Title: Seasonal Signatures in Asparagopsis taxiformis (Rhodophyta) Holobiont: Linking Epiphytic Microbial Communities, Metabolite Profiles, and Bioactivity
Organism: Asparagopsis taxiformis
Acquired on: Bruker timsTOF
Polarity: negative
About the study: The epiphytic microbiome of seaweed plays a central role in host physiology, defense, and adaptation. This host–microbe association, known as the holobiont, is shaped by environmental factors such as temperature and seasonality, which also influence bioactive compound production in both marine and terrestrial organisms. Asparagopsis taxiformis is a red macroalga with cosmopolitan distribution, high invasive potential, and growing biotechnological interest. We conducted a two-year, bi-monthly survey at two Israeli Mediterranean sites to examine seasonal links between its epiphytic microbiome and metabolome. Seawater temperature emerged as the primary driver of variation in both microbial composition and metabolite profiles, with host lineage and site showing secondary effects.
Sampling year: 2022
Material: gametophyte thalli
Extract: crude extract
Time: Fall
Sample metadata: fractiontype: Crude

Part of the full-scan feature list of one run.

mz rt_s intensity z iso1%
700.3237 663 1.6e5 1 30
676.2788 663 2.1e4 1 33
516.2877 663 1.4e4 1 29
640.3028 663 1.0e4 1 28
690.5797 663 9.3e3 1 35
161.1004 663 9.0e3 - -
476.2752 663 6.1e3 1 30
493.3896 663 5.6e3 - -
496.2821 663 5.2e3 - -
556.3007 663 3.9e3 - -
405.0369 663 3.6e3 - -
680.3175 663 3.5e3 - -
380.7141 663 3.2e3 - -
311.2958 665 4.8e4 - -
117.9287 665 1.5e4 - -
831.6744 665 8.5e3 - -
114.9343 665 7.1e3 - -
118.9183 665 5.9e3 - -
701.5408 665 5.4e3 - -
436.8552 665 4.6e3 - -
116.9285 666 1.3e5 - -
687.5781 666 1.1e5 1 54
648.3104 666 9.2e3 1 40
100.9336 666 8.2e3 - -
662.3266 666 7.4e3 1 36
337.3114 668 2.8e4 1 30
625.5047 668 6.1e3 - -
182.9888 668 4.3e3 - -
611.4892 668 3.7e3 1 44
126.9050 670 1.4e5 - -
623.4531 670 2.1e4 1 36
564.3446 670 3.8e3 - -
976.5103 670 3.8e3 - -
997.5536 671 7.7e4 1 77
689.5795 671 2.6e4 - -
434.3089 671 1.3e4 1 33
973.5090 671 8.2e3 1 81
130.9441 671 6.2e3 - -
983.5379 673 4.8e4 1 75
364.3225 673 3.6e3 - -
614.3580 673 3.0e3 - -
483.3247 675 5.8e3 - -
473.2946 675 3.1e3 - -
668.3180 678 8.9e3 - -
975.5094 678 6.5e3 - -
460.3432 678 6.3e3 1 39
690.2833 679 1.5e5 1 28
676.2688 679 7.4e4 1 29
666.2387 679 9.1e3 1 29
409.0116 679 3.1e3 - -
284.2597 681 4.4e4 1 20
678.2764 683 6.2e3 - -
282.2806 685 1.9e4 1 24
672.2736 685 4.1e3 1 30
686.3085 686 2.3e5 1 31
700.3243 686 1.2e5 1 32
430.1614 686 1.3e4 1 21
680.3178 686 1.3e4 1 33
516.2881 686 1.2e4 1 31
640.3029 686 8.8e3 1 32
666.3024 686 8.6e3 1 32
476.2757 686 6.0e3 1 33
405.0368 686 3.7e3 - -
556.3013 686 3.2e3 - -
497.3406 688 1.4e4 1 31
483.3246 688 6.6e3 1 35
496.2819 688 5.1e3 1 29
196.9023 688 3.6e3 - -
391.0215 688 3.5e3 - -
305.0037 688 3.2e3 - -
154.9474 697 3.6e3 - -
378.8518 698 3.5e3 - -
298.8790 699 3.4e3 - -
238.9121 700 1.8e4 - -
122.9694 700 1.4e4 - -
318.8851 700 8.4e3 1 21
118.9247 700 8.1e3 - -
200.8928 700 5.9e3 - -
376.8562 700 4.0e3 - -
239.9118 700 3.1e3 - -
236.9162 702 3.2e4 - -
178.9450 702 8.5e3 - -
237.9157 702 5.7e3 - -
240.9079 702 5.5e3 - -
180.9409 702 4.6e3 - -
278.8716 702 3.7e3 - -
300.8749 702 3.2e3 - -
135.8948 703 3.3e3 - -
134.8947 704 2.8e4 - -
276.8750 704 1.6e4 - -
136.8918 704 1.1e4 - -
176.9495 704 4.7e3 - -
277.8747 704 4.3e3 - -
158.9391 705 4.1e3 - -
198.8973 705 4.0e3 - -
354.8540 707 3.2e3 - -
274.8801 709 3.3e3 - -
246.8985 713 5.5e3 - -
286.8911 713 4.2e3 - -
352.8621 715 6.0e3 - -
118.9519 716 5.6e3 - -
392.8557 717 4.3e3 - -
195.9061 721 6.0e3 - -
194.9061 724 3.2e4 - -
718.7619 729 4.4e3 - -
176.8954 729 4.2e3 - -
376.9071 729 3.7e3 - -
440.8608 730 1.6e4 - -
367.8831 730 1.0e4 - -
244.8752 730 3.9e3 - -
665.7808 730 3.6e3 - -
334.8967 731 3.2e4 - -
612.7977 731 1.1e4 - -
310.8781 731 3.9e3 - -
559.8161 731 3.7e3 - -
384.8769 731 3.6e3 - -
228.9322 732 2.4e4 - -
506.8329 732 1.1e4 - -
824.7256 732 6.1e3 - -
546.8254 732 5.5e3 - -
632.7950 732 3.7e3 - -
400.8685 733 3.9e4 1 8
294.9042 733 2.4e4 - -
144.9756 733 1.6e4 - -
579.8124 733 4.3e3 - -
456.8350 733 4.0e3 - -
434.8548 733 3.4e3 - -
347.8869 734 1.1e4 - -
162.9602 734 5.2e3 - -
375.8701 734 3.5e3 - -
408.8559 734 3.5e3 - -
100.9858 735 1.3e4 - -
312.9147 735 1.3e4 - -
416.8423 735 5.0e3 - -
416.8995 735 3.2e3 - -
188.9395 736 3.2e4 - -
417.8617 737 3.1e3 - -
206.9502 738 1.7e4 - -
140.9784 738 4.7e3 - -
350.8706 741 4.7e3 - -
272.8837 746 4.6e3 - -
217.0032 805 3.3e3 - -
141.0170 806 5.8e3 - -
328.8807 806 4.3e3 - -
440.8608 815 4.8e3 - -
222.9153 815 4.5e3 - -
394.8514 816 4.8e3 - -
400.8684 817 1.3e4 1 13
506.8325 817 3.0e3 - -
299.0447 820 3.5e3 - -
144.9650 821 4.8e3 - -
239.0779 823 3.6e4 1 17
261.0599 823 9.5e3 1 16
221.0673 823 6.4e3 - -
301.0525 823 4.4e3 - -
293.1762 825 6.2e4 1 20
236.1055 825 1.6e4 1 18
221.1546 825 1.1e4 - -
220.1472 825 7.7e3 - -
315.1580 825 5.3e3 - -
204.9136 831 4.1e3 - -
244.9063 832 3.2e3 - -
277.1845 834 9.0e3 - -
235.1219 837 1.5e4 - -
221.1549 837 9.4e3 - -
292.1923 837 6.4e3 - -
244.8753 837 3.5e3 - -
291.2007 839 6.4e3 - -
206.1552 839 3.4e3 - -
311.1693 840 4.3e3 - -
305.2161 842 4.1e3 - -
325.1848 844 3.7e3 - -
339.2003 849 3.3e3 - -
473.2829 852 3.5e3 - -
365.1643 860 1.1e4 1 30
419.1512 860 3.5e3 - -
305.1978 863 2.3e4 1 24
718.3147 863 4.9e3 - -
473.3854 865 1.5e4 1 37
467.2868 865 5.8e3 - -
700.3244 867 3.6e3 1 35
533.3518 867 3.3e3 1 53
429.2475 869 3.1e3 - -
407.2656 870 2.7e4 1 32
329.2885 870 1.8e4 1 26
533.4065 870 6.7e3 - -
390.3120 870 3.8e3 - -
519.3908 870 3.2e3 - -
443.2422 871 1.1e4 1 32
389.3094 873 1.3e4 - -
509.3620 873 1.0e4 1 41
842.6712 875 4.2e3 - -
205.1599 878 4.7e4 1 13
239.2020 878 3.4e3 - -
301.2175 880 5.1e3 - -
227.2018 885 1.8e4 1 15
